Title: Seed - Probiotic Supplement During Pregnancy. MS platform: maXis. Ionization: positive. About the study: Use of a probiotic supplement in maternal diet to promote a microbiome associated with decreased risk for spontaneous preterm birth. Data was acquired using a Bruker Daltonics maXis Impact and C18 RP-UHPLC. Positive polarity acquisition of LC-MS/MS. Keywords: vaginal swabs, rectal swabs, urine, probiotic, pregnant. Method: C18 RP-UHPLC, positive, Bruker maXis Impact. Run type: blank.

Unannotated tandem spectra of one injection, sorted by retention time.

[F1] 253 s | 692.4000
m/e: 89.0603,102.0674,124.0797,133.0873,177.1139,233.0964,349.2068,692.4020
Relative intensity: 12,10,8,43,9,6,6,100

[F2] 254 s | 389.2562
m/e: 155.1090,191.1055,217.0838,218.0859,229.0821,235.0954,247.0939,333.1678,371.1536,389.2567
Relative intensity: 2,1,30,4,1,3,2,3,1,100

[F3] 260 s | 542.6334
m/e: 89.0597,133.0864,177.1119,215.1269,233.0848,234.0813,540.6276,540.9555,542.6346
Relative intensity: 11,9,7,10,7,7,19,14,100

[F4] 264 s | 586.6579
m/e: 133.0829,144.0753,177.1113,335.1801,584.6535,584.9819,586.6570
Relative intensity: 4,2,3,2,4,6,100

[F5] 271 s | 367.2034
m/e: 149.0187,177.0873,251.1207,305.1352,307.1834,365.1877,365.2259,367.2037
Relative intensity: 7,3,11,8,3,12,15,100

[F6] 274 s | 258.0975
m/e: 105.0317,160.9882,161.9913,163.0731,165.9905,178.9987,180.0006,197.0087,211.0253,215.0197
Relative intensity: 58,88,8,16,7,100,8,84,8,37

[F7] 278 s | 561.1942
m/e: 160.9878,178.9984,197.0093,261.1055,277.0707,295.0812,313.0923,323.0754,324.0786,341.0857
Relative intensity: 16,17,19,24,19,46,27,100,14,37

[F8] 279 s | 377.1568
m/e: 105.0314,160.9883,178.9987,197.0086,197.0795,215.0199,258.0971,277.0706,295.0812,313.0920
Relative intensity: 28,75,70,51,32,30,100,39,60,19

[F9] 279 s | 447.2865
m/e: 125.0920,160.9879,163.0697,178.9993,197.0085,215.0184,261.1027,335.1653,445.2685,447.2850
Relative intensity: 5,5,10,3,3,5,6,4,5,100

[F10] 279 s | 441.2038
m/e: 197.0757,261.1035,379.1064,441.2042
Relative intensity: 6,15,5,100

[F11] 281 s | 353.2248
m/e: 147.1157,195.0903,217.0701,229.0726,319.1808,333.1889,335.2108,351.1651,351.2079,353.2243
Relative intensity: 2,2,2,4,1,2,2,3,14,100

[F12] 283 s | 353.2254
m/e: 160.9892,178.9991,215.0193,221.1118,351.1680,351.2085,353.2240
Relative intensity: 6,7,5,16,10,36,100

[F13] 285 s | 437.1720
m/e: 261.1032,347.2208,377.1501,377.2275,378.1500,417.2507,418.2573,435.1562,435.2657,437.1726
Relative intensity: 8,5,17,7,8,12,5,4,100,16

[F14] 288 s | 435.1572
m/e: 131.0822,157.0983,175.1085,235.1289,243.0781,317.1311,377.1519,378.1554,433.2474,435.1566
Relative intensity: 1,1,6,8,1,5,10,2,2,100

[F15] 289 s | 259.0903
m/e: 189.0394,259.0886
Relative intensity: 5,100

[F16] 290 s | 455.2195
m/e: 123.1140,125.0940,153.0905,211.0912,245.1347,267.1165,455.2177
Relative intensity: 4,8,4,28,13,9,100

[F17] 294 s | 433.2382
m/e: 97.0994,125.0937,153.0874,171.0994,189.1068,227.1233,228.1263,245.1355,397.2199,415.2269
Relative intensity: 21,50,8,33,16,100,12,42,9,21

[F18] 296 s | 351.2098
m/e: 251.1211,333.2115,349.1888,351.2093
Relative intensity: 4,5,11,100

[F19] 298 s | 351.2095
m/e: 349.1931,351.2094
Relative intensity: 12,100

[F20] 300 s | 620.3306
m/e: 351.9558,393.9667,413.9728,415.9675,455.9820,475.9890,477.9838,540.0002,540.9994,558.0109
Relative intensity: 9,24,11,14,16,20,34,100,14,31

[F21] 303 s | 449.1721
m/e: 160.9878,193.1187,227.1218,233.0736,333.0895,334.0927,387.2153,403.2366,447.2634,449.1720
Relative intensity: 2,2,1,3,14,3,1,1,5,100

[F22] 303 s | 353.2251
m/e: 145.1006,179.0008,333.2000,351.2083,353.2250
Relative intensity: 5,6,6,100,30

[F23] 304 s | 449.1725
m/e: 97.1000,125.0950,191.1050,233.0735,333.0888,334.0933,335.0945,447.2260,447.2654,449.1726
Relative intensity: 1,1,1,3,33,5,1,1,2,100

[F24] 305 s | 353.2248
m/e: 93.0664,105.0345,149.0569,351.2086,353.2241
Relative intensity: 5,8,5,100,47

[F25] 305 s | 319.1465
m/e: 197.1131,259.1251,319.1480
Relative intensity: 11,5,100

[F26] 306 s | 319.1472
m/e: 159.1105,197.1104,261.1052,317.1685,319.1471
Relative intensity: 3,17,3,3,100

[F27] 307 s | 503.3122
m/e: 143.0841,159.1149,183.1132,201.1239,233.0737,233.1498,261.1079,501.2847,503.3112
Relative intensity: 10,6,6,12,21,5,5,14,100

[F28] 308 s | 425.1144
m/e: 105.0318,113.0578,163.0716,381.0972,422.2841,423.2311,423.2607,425.1151
Relative intensity: 18,5,13,5,7,10,8,100

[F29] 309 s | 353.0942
m/e: 107.0819,121.0274,135.0401,149.0569,160.9869,165.0522,178.9965,247.1307,351.2074,353.0939
Relative intensity: 1,2,2,2,2,2,2,1,19,100

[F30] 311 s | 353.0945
m/e: 185.1297,351.2083,353.0932
Relative intensity: 3,29,100
